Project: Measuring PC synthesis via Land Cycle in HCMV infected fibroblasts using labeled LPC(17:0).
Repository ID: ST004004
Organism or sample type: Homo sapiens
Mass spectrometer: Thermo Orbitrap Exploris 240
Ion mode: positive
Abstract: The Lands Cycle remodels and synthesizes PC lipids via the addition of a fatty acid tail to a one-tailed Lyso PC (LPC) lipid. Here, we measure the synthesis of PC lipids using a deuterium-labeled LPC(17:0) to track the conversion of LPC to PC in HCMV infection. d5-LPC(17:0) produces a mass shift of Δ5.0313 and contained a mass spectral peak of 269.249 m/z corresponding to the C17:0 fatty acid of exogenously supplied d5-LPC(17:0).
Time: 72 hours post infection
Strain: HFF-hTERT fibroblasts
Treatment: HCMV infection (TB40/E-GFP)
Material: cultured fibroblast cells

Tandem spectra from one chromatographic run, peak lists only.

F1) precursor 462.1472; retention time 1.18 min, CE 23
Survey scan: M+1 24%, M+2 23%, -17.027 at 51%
51.9101 999
143.9297 978
159.8520 942
182.7779 952

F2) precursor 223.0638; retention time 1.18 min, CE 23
58.7387 134
108.5951 135
137.5555 158
168.2512 131
207.0325 191
223.0637 999

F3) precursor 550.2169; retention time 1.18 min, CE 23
85.0628 949
134.0093 926
159.9430 999
203.1921 841
501.0813 878

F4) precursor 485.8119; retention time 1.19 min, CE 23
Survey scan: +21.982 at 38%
67.9858 889
119.8545 969
240.2347 939
280.0075 924
399.1177 999
464.3589 979

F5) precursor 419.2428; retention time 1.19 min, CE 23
62.1744 835
73.3558 780
94.1839 999
172.5762 879
172.5880 791

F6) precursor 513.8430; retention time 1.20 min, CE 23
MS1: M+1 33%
106.9283 540
178.9720 485
202.0888 999
339.2338 494
360.8225 529
388.1934 598
390.2669 483

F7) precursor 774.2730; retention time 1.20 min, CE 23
128.0438 835
130.9327 759
140.9900 745
141.0052 751
566.1420 959
616.4753 939
703.8700 999
763.0707 841

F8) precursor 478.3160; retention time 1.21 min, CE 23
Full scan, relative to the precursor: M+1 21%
56.5558 951
61.3670 890
122.4180 923
128.7393 854
186.8759 970
300.7412 912
415.0040 999

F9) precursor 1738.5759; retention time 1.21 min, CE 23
764.9775 999
1212.6246 981
1309.4806 943

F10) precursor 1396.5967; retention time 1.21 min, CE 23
191.4881 957
220.7693 955
991.0321 999

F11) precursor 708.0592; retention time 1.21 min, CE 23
80.9479 999
88.1160 954
144.8843 879
192.7800 843
224.7973 846
303.8508 891
361.3032 826
399.9740 906

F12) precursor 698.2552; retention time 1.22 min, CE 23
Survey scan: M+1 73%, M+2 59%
221.0838 563
229.7514 430
239.0950 835
295.1028 999
340.7134 458
346.9011 449
369.1234 866

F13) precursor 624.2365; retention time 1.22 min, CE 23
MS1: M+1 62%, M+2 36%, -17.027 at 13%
88.9779 999
295.1038 814
410.0895 874
518.7106 823
525.3777 882

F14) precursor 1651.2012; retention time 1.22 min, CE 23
153.8792 768
407.6527 774
1350.1002 992
1426.2384 999

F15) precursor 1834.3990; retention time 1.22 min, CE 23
155.1007 711
207.5018 728
212.6329 698
216.9252 761
242.9012 787
360.0202 729
401.9273 651
456.5446 676
647.8526 738
952.3520 848
1196.7128 762
1520.3883 999

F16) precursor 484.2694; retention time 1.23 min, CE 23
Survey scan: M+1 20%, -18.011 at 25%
58.3496 392
74.6439 378
88.7587 450
95.5851 351
108.4240 478
108.6071 397
119.7614 424
484.2734 999

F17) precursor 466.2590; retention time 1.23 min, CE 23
55.0613 770
61.2827 856
71.1336 898
127.6575 996
183.1980 999

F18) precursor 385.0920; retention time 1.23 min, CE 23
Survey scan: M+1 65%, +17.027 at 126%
235.1316 87
272.1456 97
336.7996 105
385.0925 999

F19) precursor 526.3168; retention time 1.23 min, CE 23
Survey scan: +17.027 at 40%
83.9411 999
91.1391 730
200.6425 848
308.7999 812

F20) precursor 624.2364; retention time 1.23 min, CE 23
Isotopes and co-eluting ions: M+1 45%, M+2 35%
83.0291 930
108.8626 824
108.9759 889
218.0424 792
336.2141 829
347.1234 776
357.3258 797
365.7898 999
390.2403 827
401.3349 892
505.3997 805
546.9641 783

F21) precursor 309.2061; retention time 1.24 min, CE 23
81.8980 904
85.9573 999
137.1237 973
172.8150 823
246.3019 899
253.9638 935

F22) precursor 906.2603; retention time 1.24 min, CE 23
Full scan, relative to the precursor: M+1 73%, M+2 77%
135.9621 587
202.0657 999
213.8435 642
298.7100 544
300.0633 597
332.3377 544
355.0708 930
359.0303 876
494.8699 565
514.7992 636

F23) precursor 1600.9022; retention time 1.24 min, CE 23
151.6624 894
183.8105 806
228.7783 733
929.2979 999

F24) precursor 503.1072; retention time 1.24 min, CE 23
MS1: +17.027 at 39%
124.9062 213
166.9153 240
167.0553 344
192.0004 302
207.0296 227
281.0520 270
299.0618 999
359.0264 357
415.0366 837

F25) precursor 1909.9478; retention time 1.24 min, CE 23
163.4434 717
193.7093 784
210.6350 789
215.7478 861
334.7217 844
471.8622 970
530.3491 790
746.0076 968
1304.7997 920
1328.3186 795
1539.4806 999
1776.4589 967

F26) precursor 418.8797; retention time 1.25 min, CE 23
50.1252 836
50.4588 832
61.6006 868
63.6846 986
92.1751 966
92.2592 923
94.0135 999
110.2463 863
118.7052 902
131.1578 947
139.4224 930
259.7365 866
346.5208 901

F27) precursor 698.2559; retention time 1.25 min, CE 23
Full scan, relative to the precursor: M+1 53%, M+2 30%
88.9898 752
96.9867 903
104.8997 751
245.8189 848
357.2143 999
392.9016 839
464.2301 885

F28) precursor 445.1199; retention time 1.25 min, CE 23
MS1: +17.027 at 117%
83.8751 381
161.8482 405
176.0853 407
195.8935 424
201.0384 444
257.9337 445
327.8526 438
359.0291 999

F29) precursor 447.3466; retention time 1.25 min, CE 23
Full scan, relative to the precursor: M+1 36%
91.0749 956
182.1841 803
239.9518 862
294.1586 909
327.8561 928
363.2372 999
429.1458 894
431.3486 883

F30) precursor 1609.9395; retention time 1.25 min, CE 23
231.2560 831
301.6911 929
463.2284 859
678.2645 926
738.0799 929
1501.6056 999

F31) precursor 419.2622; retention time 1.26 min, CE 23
85.9760 999
148.9889 996
232.2622 913
255.2787 990
304.3643 897

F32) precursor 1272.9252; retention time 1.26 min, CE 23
223.3042 999
251.1823 874
298.7442 997
620.1225 990

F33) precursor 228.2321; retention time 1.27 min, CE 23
67.1603 184
92.8144 183
108.5311 173
113.8297 162
121.6058 205
124.4690 167
159.5390 174
160.2560 182
183.1761 188
218.4632 223
228.2326 999

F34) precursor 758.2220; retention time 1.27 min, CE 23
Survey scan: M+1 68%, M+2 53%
149.0451 104
202.0656 67
221.0846 160
225.0429 70
239.0952 201
281.0518 311
295.1039 81
299.0618 999
341.0186 90
355.0699 442
359.0287 281
415.0361 403
429.0886 449
503.1073 470

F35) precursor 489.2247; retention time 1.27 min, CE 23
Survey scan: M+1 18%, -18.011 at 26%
94.9941 81
131.9599 71
217.2399 92
228.9358 103
489.2246 999

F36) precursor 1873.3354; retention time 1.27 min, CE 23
254.1748 999
313.8910 790
395.1651 895
520.3522 953
902.0237 935
999.0107 882
1112.2070 981
1241.9437 882

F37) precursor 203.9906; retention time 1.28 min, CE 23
74.9269 137
116.0034 154
203.9906 999

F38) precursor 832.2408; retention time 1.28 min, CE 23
146.1528 61
194.8716 61
221.0845 69
225.0432 74
239.0949 142
281.0511 125
292.0657 63
299.0624 232
346.8665 60
355.0699 999
359.0258 65
415.0375 134
429.0905 100
595.6426 78

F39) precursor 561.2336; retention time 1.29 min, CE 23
64.9023 887
89.0932 999
177.9583 964
187.1799 998
245.9273 821
271.1996 930
333.8788 938

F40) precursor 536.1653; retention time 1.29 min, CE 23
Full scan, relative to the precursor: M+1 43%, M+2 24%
86.1218 216
151.0362 228
153.1642 217
221.2780 245
281.0500 294
299.0616 999
415.0379 357
503.1060 455

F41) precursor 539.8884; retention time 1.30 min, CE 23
114.0914 999
149.9600 768
198.0265 950
254.1092 754
414.8462 957
450.2958 914

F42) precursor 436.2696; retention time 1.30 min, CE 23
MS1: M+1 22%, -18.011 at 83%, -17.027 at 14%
59.9534 847
85.9716 950
89.9402 818
111.9431 885
148.9601 908
267.8379 999

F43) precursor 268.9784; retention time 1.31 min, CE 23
55.0762 910
101.0841 853
165.0501 999
182.8818 940
192.1744 916

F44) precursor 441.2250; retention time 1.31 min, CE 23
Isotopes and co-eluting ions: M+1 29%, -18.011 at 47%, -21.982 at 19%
174.0950 56
225.7959 42
340.0381 48
388.6633 46
389.3209 49
427.4801 45
441.2246 999

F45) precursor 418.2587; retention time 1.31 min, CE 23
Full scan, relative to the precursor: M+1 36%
66.6656 934
68.0353 887
90.5612 959
96.6353 922
101.5477 999
119.6144 925
167.5916 831

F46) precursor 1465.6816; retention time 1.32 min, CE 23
168.0446 781
187.1137 868
256.8358 958
309.8173 846
324.7471 943
369.8972 999
382.3291 880
806.3826 877
948.0799 883
1230.4340 909

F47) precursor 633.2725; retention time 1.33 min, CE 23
66.9413 976
118.3884 982
124.7370 887
143.4378 900
159.1207 907
162.5639 912
292.5605 960
400.2312 999

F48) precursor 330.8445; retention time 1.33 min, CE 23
75.9941 756
96.9580 942
112.0311 999
119.0985 817
129.8877 804
161.1343 925
197.8588 800

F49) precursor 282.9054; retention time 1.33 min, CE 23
78.8936 982
92.8731 999
130.1225 868

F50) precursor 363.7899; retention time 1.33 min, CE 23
60.9142 794
157.9639 942
222.2590 999
259.0392 801

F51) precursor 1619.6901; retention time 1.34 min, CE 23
160.9305 588
171.2321 648
173.9986 574
195.8872 563
202.0887 999
217.9494 616
270.1793 585
277.4096 592
351.2050 602
490.0207 605
681.3690 608
720.5364 608
993.5693 567
1290.6239 596

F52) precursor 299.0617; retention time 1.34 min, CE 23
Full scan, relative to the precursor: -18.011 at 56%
85.9123 938
99.0607 999
99.8890 968
118.0830 945
254.1878 889
269.1133 953
295.0549 991

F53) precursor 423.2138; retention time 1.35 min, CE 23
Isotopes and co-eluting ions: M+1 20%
63.0671 80
71.8787 80
171.0315 70
202.0888 112
247.3058 74
309.7982 71
423.2138 999

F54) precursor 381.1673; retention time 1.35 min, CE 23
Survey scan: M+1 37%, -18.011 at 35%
50.7380 65
53.5408 72
55.1893 61
56.1781 70
62.7899 63
67.7686 61
81.2277 66
87.8067 67
91.8425 70
184.7459 64
202.0888 121
323.8233 65
381.1674 999

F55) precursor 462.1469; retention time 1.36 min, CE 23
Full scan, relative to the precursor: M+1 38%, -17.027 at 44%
99.0894 898
208.0707 825
212.0363 999
306.0682 800

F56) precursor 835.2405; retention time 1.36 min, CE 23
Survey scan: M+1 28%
97.9346 544
99.1346 450
99.9300 496
174.0878 484
202.0886 999
203.9572 515
226.1899 470
333.3001 470
357.0700 495
451.0195 537
680.9910 584

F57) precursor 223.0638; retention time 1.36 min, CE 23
50.8957 158
93.0169 170
104.8764 172
121.8854 159
157.1379 161
163.1466 159
223.0636 999

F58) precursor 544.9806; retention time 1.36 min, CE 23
79.0462 199
122.9574 191
159.9757 198
177.1128 193
203.0857 999
261.8582 249
386.8962 196
389.4490 216
476.8144 224

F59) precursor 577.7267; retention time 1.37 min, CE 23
76.8941 999
286.7862 946
383.9020 960

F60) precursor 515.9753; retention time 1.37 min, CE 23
58.0614 919
99.8797 999
299.6945 840
424.3626 796
429.3544 794
434.0386 846
